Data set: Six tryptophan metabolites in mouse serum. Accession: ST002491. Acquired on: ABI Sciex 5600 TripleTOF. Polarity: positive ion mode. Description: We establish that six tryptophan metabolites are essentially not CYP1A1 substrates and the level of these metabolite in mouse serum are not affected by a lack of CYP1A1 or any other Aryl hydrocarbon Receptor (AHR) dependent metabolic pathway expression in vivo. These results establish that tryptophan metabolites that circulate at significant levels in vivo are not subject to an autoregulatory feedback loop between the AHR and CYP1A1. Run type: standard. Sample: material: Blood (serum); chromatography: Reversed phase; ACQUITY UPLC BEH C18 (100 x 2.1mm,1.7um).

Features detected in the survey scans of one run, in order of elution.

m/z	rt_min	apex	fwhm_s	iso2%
952.538	13.82	1.4e3	26	-
399.264	13.82	1.4e3	38	-
836.540	13.82	1.2e3	17	-
321.242	13.82	1.1e3	45	-
419.255	13.82	1.0e3	21	-
786.535	13.82	1.0e3	26	-
949.516	13.82	9.6e2	26	-
250.177	13.82	8.5e2	52	-
84.995	13.82	5.8e2	29	-
85.940	13.82	5.3e2	55	-
598.368	13.86	1.3e3	12	-
404.280	13.86	1.3e3	43	-
886.511	13.86	1.2e3	10	-
454.295	13.86	1.1e3	45	-
754.142	13.86	1.1e3	26	-
184.986	13.86	8.5e2	81	-
919.536	13.86	7.7e2	19	-
924.519	13.90	9.2e2	17	-
956.508	13.94	1.4e3	86	-
798.524	13.94	1.3e3	21	-
706.429	13.94	1.1e3	24	-
363.161	13.94	1.0e3	31	-
108.081	13.94	6.8e2	100	-
652.381	13.98	1.3e3	50	-
811.030	13.98	1.0e3	55	-
901.516	13.98	7.9e2	26	-
822.597	13.98	7.5e2	10	-
348.202	13.98	5.9e2	19	-
651.408	14.02	1.4e3	50	-
783.077	14.02	1.4e3	21	-
907.579	14.02	1.3e3	43	-
732.608	14.02	1.2e3	126	-
812.039	14.06	1.4e3	48	-
717.452	14.06	1.3e3	33	-
692.409	14.06	1.2e3	24	-
610.372	14.06	1.2e3	21	-
840.508	14.06	1.2e3	26	-
887.508	14.06	1.0e3	21	-
546.360	14.06	9.0e2	26	-
724.520	14.06	6.8e2	17	-
